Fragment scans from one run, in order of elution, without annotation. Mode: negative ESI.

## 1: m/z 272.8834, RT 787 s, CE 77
63.4064:17
99.9259:42
116.9287:100
137.2834:17
141.6916:18
195.9219:17

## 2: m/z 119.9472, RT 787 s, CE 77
43.4521:9
57.9972:9
61.9885:100
72.6484:10
82.9161:10

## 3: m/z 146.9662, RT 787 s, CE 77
61.9885:100

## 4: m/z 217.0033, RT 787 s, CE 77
59.0139:100
147.3593:3
174.9928:26
197.7292:4
217.0036:9

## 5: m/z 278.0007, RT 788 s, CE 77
50.5471:82
52.0837:94
54.6430:89
61.7344:87
84.6650:84
105.6030:90
236.8810:80
254.7368:100

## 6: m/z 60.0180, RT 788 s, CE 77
60.0173:100

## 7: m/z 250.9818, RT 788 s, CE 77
67.0581:95
112.1336:88
127.1392:95
129.1071:83
165.9364:100

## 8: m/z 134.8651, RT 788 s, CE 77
81.0680:5
99.9259:21
134.8660:100

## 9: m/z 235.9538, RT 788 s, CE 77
59.0140:100
60.2042:45
73.9309:41
106.6280:38
140.6166:43
155.0389:38

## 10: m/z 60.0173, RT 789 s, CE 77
60.0173:100

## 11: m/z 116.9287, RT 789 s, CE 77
73.0298:19
99.9261:34
116.9288:100

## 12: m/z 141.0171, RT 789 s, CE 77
59.0139:100

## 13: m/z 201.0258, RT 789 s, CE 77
59.0139:100
157.0353:4
201.0255:4

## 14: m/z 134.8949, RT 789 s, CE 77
43.3532:4
53.6549:4
58.4204:4
99.9264:14
113.5559:4
134.8949:100

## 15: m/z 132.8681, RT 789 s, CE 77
71.0140:13
72.9936:10
115.0040:32
132.8682:100

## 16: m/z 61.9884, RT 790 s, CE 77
45.9935:7
61.9885:100

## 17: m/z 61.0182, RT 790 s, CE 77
61.0182:100

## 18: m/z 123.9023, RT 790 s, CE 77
48.3753:10
75.5682:9
107.3296:11
123.9021:100

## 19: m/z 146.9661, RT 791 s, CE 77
45.9935:4
61.9885:100

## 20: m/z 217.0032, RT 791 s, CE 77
59.0139:100
146.0818:4
174.9924:31
217.0038:8

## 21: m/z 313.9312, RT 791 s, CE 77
50.5286:32
61.9885:100
93.5679:38
107.2010:25

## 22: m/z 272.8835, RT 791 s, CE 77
52.8002:17
63.7240:17
69.7813:19
99.9261:39
116.9287:100
128.5594:17
198.3328:17

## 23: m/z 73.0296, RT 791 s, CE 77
54.6188:5
73.0296:100

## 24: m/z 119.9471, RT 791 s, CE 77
40.4945:9
41.3638:9
44.9516:9
61.9885:100
65.8252:11
80.0491:10
98.6222:11

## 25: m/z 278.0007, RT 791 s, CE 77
50.2623:100
62.2535:89
63.5254:84
87.0707:79
95.2523:73
114.1598:90
127.4972:93
144.5194:82
155.7530:86
224.5286:94

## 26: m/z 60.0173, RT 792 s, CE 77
60.0173:100

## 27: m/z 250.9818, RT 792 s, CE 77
60.5307:100
89.1511:90
92.4725:89
164.0282:100

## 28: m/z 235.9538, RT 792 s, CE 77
53.9490:39
59.0139:100
96.2652:38
203.4976:33

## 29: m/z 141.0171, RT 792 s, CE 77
59.0139:100

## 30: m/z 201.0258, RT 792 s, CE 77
59.0139:100
129.1653:4
157.0363:7
201.0255:8

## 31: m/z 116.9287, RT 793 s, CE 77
67.0352:4
73.0297:25
99.9257:35
116.9288:100

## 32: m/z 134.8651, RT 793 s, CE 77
44.1853:6
72.8489:5
74.2250:6
86.2353:5
99.9260:24
108.4203:6
114.8337:7
134.8659:100

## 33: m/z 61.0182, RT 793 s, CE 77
61.0182:100

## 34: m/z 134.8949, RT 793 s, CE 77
45.0225:3
99.9263:10
124.9175:3
134.8949:100

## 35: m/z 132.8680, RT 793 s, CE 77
71.0143:21
107.8945:7
115.0037:35
125.9269:7
132.8681:100

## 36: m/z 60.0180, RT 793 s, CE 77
60.0173:100

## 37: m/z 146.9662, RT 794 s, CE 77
45.9936:4
61.9885:100

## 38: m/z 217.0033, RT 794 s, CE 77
59.0139:100
150.9375:3
174.9927:31
217.0027:7

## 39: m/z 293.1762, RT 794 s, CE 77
72.8923:9
109.9310:9
220.1474:57
220.9820:7
221.1548:100
236.1060:62

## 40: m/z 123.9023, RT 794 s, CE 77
94.0300:8
106.5872:9
123.9024:100

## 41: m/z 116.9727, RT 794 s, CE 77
73.0299:70
95.1132:10
99.9260:100

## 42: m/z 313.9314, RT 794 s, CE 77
50.5073:32
61.9886:100
64.0749:32
67.1105:29
72.5283:26
72.9587:28
147.2434:29
299.6254:31

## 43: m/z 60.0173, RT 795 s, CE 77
60.0173:100

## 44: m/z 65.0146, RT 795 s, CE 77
65.0147:100

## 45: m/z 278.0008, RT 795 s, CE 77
63.0635:93
226.1821:100
268.7053:98

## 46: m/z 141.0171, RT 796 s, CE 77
59.0140:100

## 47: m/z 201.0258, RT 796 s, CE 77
54.1671:4
59.0139:100
89.4163:4
104.7113:4
105.3499:4
112.1785:4
114.3979:4

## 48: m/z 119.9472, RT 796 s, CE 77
44.0592:13
46.8984:12
61.9885:100
77.9702:16

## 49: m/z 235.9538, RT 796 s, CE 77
59.0139:100
123.9370:80
128.0344:83
130.1739:92
139.8444:86
198.8919:81

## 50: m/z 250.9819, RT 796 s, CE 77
66.0593:100
80.4903:87
87.2020:89
88.9931:84
90.7363:81
240.5144:86

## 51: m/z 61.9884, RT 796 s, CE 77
45.9935:7
61.9885:100

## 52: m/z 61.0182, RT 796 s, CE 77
57.0344:1
61.0182:100

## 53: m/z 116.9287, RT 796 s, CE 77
50.9162:3
73.0298:21
78.0196:3
99.9260:42
116.9288:100

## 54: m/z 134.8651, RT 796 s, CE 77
45.0045:6
56.0137:6
81.9168:6
92.9314:6
99.9263:18
113.9887:5
134.8659:100

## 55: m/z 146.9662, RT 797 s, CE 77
45.9935:3
61.9885:100

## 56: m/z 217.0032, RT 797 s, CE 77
59.0140:100
124.9656:4
171.1415:4
174.9926:31
217.0039:7

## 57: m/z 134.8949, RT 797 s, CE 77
78.0881:4
99.9262:14
134.8949:100

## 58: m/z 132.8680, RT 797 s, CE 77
71.0139:22
115.0039:30
132.8681:100

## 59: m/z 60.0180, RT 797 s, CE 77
60.0173:100

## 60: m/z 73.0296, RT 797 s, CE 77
65.1065:6
73.0297:100

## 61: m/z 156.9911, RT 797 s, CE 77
40.2626:7
51.9395:8
59.0139:100
68.3022:7
135.6634:8

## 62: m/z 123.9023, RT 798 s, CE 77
49.8424:9
110.7813:8
123.9022:100

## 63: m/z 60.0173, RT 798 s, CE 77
60.0173:100

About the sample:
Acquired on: Thermo Orbitrap Exploris 240
This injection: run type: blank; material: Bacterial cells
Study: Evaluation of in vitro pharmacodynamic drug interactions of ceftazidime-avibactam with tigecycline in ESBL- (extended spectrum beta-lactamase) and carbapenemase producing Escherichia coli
